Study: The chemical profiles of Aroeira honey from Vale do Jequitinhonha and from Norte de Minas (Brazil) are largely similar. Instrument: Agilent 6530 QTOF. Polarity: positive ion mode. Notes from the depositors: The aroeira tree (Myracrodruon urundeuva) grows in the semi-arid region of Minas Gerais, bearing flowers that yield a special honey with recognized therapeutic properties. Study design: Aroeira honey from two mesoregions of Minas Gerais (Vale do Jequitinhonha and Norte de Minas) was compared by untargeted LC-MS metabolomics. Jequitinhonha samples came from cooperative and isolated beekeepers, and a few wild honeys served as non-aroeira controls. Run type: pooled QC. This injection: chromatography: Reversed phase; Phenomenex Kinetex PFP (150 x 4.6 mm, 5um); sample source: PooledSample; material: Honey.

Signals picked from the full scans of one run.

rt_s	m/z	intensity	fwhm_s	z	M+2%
70	135.925	2.6e3	2	-	-
70	252.830	2.5e3	2	-	-
70	149.905	1.7e3	3	-	-
70	193.932	1.2e3	3	-	-
71	165.902	2.0e3	5	-	-
71	203.053	2.6e3	2	-	-
71	371.317	1.5e3	9	1	-
72	419.316	2.0e3	40	-	-
72	558.430	1.1e3	9	-	-
72	115.038	1.1e3	7	-	-
73	161.060	4.0e3	23	-	-
73	179.070	2.1e3	4	-	-
73	331.321	1.6e3	12	-	-
73	133.065	1.3e3	12	-	-
73	382.148	1.1e3	13	-	-
74	392.287	1.7e3	9	-	-
75	105.036	1.1e3	6	-	-
75	381.145	2.9e3	54	-	-
75	110.071	2.0e3	7	-	-
75	273.185	1.4e3	25	-	-
75	447.346	1.3e3	4	-	-
75	544.415	1.2e3	9	-	-
75	135.080	1.1e3	6	-	-
76	250.085	1.4e3	4	-	-
76	118.917	2.6e3	6	-	-
76	241.943	1.8e3	8	-	-
78	122.097	2.9e3	3	-	-
78	118.086	2.5e3	54	-	-
78	279.160	2.4e3	26	-	-
78	122.965	1.7e3	4	-	-
79	121.029	2.9e3	17	-	-
79	127.073	1.2e3	5	-	-
79	234.146	1.1e3	3	-	-
80	244.942	1.4e3	29	-	-
80	105.069	1.1e3	11	-	-
80	250.087	1.9e3	17	-	-
80	166.959	1.8e3	22	-	-
81	109.101	1.3e3	16	-	-
82	152.903	1.4e3	13	-	-
82	134.891	1.1e3	9	-	-
83	244.940	1.2e3	7	-	-
83	371.316	1.1e3	19	-	-
83	353.303	1.3e3	30	-	-
84	118.916	2.6e3	7	-	-
84	216.123	1.0e3	7	-	-
85	104.009	1.3e3	17	-	-
85	120.906	1.2e3	6	-	-
86	127.039	2.8e3	19	-	-
87	127.073	1.1e3	10	-	-
87	140.957	2.5e3	13	-	-
89	109.944	1.6e3	4	-	-
90	111.044	2.1e3	11	-	-
90	129.055	1.5e3	12	-	-
91	331.318	1.2e3	5	1	-
91	142.906	1.3e3	24	-	-
92	138.964	3.3e3	50	-	-
93	392.288	1.4e3	17	-	-
93	149.063	1.6e3	7	-	-
95	152.979	1.6e3	17	-	-
95	203.053	3.0e3	51	-	-
99	297.238	1.3e3	6	-	-
99	109.944	1.9e3	3	-	-
99	107.069	1.2e3	5	-	-
100	122.097	3.1e3	3	-	-
100	127.073	1.3e3	10	-	-
102	152.980	1.7e3	16	-	-
102	371.316	1.5e3	6	1	-
103	140.958	1.9e3	8	-	-
103	108.915	1.1e3	7	-	-
105	110.976	1.1e3	29	-	-
107	232.133	2.2e3	52	-	-
108	141.959	1.2e3	43	-	-
108	111.044	1.3e3	26	-	-
108	165.902	1.1e3	20	-	-
109	371.315	1.4e3	5	-	-
110	166.958	1.8e3	21	-	-
110	112.955	1.3e3	15	-	-
110	271.205	1.1e3	22	-	-
111	140.956	2.1e3	26	-	-
111	106.972	1.3e3	10	-	-
112	371.319	1.1e3	3	-	-
112	193.932	1.1e3	7	-	-
112	141.004	1.1e3	8	-	-
113	122.054	1.3e3	20	-	-
113	382.146	1.1e3	19	-	-
114	273.183	1.2e3	10	-	-
115	121.029	3.4e3	10	-	-
115	122.096	3.0e3	4	-	-
115	122.966	2.7e3	8	-	-
115	109.944	1.8e3	4	-	-
115	122.052	1.6e3	2	-	-
115	315.156	1.5e3	4	-	-
115	329.173	1.4e3	6	-	-
115	133.065	1.3e3	9	-	-
115	353.302	1.2e3	5	-	-
115	142.906	1.2e3	9	-	-
116	232.134	2.8e3	19	1	-
116	125.927	1.1e3	5	-	-
116	107.069	1.1e3	4	-	-
116	302.145	4.7e3	7	-	-
116	279.159	2.3e3	21	-	-
116	297.243	1.7e3	5	-	-
116	271.264	1.2e3	7	-	-
117	109.102	1.4e3	7	-	-
117	105.033	1.2e3	8	-	-
118	273.187	1.4e3	9	-	-
118	134.943	1.2e3	7	-	-
119	924.017	1.2e3	6	-	-
120	240.943	2.6e3	64	-	-
120	234.149	1.3e3	6	-	-
120	198.930	1.2e3	4	-	-
120	315.159	1.1e3	5	-	-
120	241.944	2.0e3	29	-	-
121	167.034	2.4e3	17	-	-
121	371.315	1.1e3	12	-	-
121	152.903	2.1e3	42	-	-
123	137.962	1.2e3	3	-	-
123	167.035	1.1e3	4	-	-
124	118.919	5.0e3	52	-	-
124	109.029	4.2e3	16	-	-
125	161.979	2.1e3	7	-	-
125	116.931	1.7e3	12	-	-
125	129.005	1.5e3	5	-	-
125	178.882	1.4e3	6	-	-
125	194.929	1.1e3	6	-	-
125	265.029	1.1e3	4	-	-
125	102.975	1.1e3	6	-	-
125	239.017	1.1e3	3	-	-
125	102.944	5.0e3	6	1	-
125	138.970	4.4e3	2	-	-
125	112.972	3.4e3	4	-	-
125	168.897	2.3e3	3	-	-
125	213.960	1.8e3	3	-	-
125	161.981	1.8e3	7	-	-
125	204.894	1.8e3	5	-	-
125	174.967	1.7e3	4	-	-
125	143.019	1.4e3	3	-	-
125	140.913	1.3e3	4	-	-
125	162.905	1.2e3	4	-	-
125	176.963	1.1e3	4	-	-
125	347.135	1.1e3	4	-	-
125	206.885	1.1e3	5	-	-
126	188.912	5.2e3	3	-	-
126	108.962	4.7e3	2	-	-
126	214.917	3.9e3	3	-	-
126	166.960	3.7e3	6	-	-
126	173.935	3.2e3	3	-	-
126	181.902	3.2e3	4	-	-
126	143.056	3.1e3	3	-	-
126	180.902	3.1e3	4	-	-
126	234.933	2.8e3	3	-	-
126	179.902	2.5e3	3	-	-
126	393.298	2.3e3	8	1	-
126	190.910	2.3e3	3	-	-
126	176.927	2.1e3	4	-	-
126	167.894	1.8e3	3	-	-
126	128.024	1.8e3	3	-	-
126	200.938	1.7e3	3	-	-
126	113.009	1.5e3	4	-	-
126	249.045	1.4e3	5	-	-
126	186.958	1.2e3	3	-	-
126	146.959	4.0e3	4	1	-
126	172.873	2.9e3	5	-	-
126	166.896	2.3e3	3	-	-
126	175.930	1.9e3	3	-	-
126	110.976	1.6e3	4	-	-
126	116.995	1.4e3	8	-	-
126	126.966	1.3e3	4	-	-
126	143.969	1.2e3	5	-	-
126	141.003	1.2e3	10	-	-
127	100.955	2.5e3	8	-	-
127	192.935	1.8e3	5	-	-
127	441.294	1.3e3	6	-	-
127	174.872	1.3e3	4	-	-
127	104.941	1.1e3	7	-	-
127	154.906	1.9e3	5	-	-
127	244.941	1.6e3	38	-	-
129	109.944	2.1e3	3	-	-
129	104.009	1.7e3	9	-	-
129	329.174	1.2e3	5	-	-
129	134.893	1.2e3	5	-	-
129	255.269	1.1e3	5	-	-
130	122.097	2.9e3	3	-	-
130	122.966	1.9e3	7	-	-
130	100.957	1.6e3	5	-	-
130	167.033	1.5e3	6	-	-
130	331.320	1.1e3	10	-	-
130	279.160	1.8e3	5	-	-
130	179.072	1.1e3	4	-	-
130	238.121	1.1e3	5	-	-
131	140.956	2.3e3	7	-	-
131	111.044	1.1e3	6	-	-
131	151.030	1.1e3	6	-	-
131	113.964	1.8e3	7	-	-
132	118.087	1.6e3	6	-	-
132	297.240	1.6e3	5	-	-
132	329.171	1.5e3	5	-	-
132	274.140	1.6e3	5	-	-
132	315.155	1.3e3	10	-	-
133	318.123	2.2e3	3	-	-
